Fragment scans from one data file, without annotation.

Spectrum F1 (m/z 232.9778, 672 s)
strong (>30%): 160.9566
weak (<5%): 124.9795
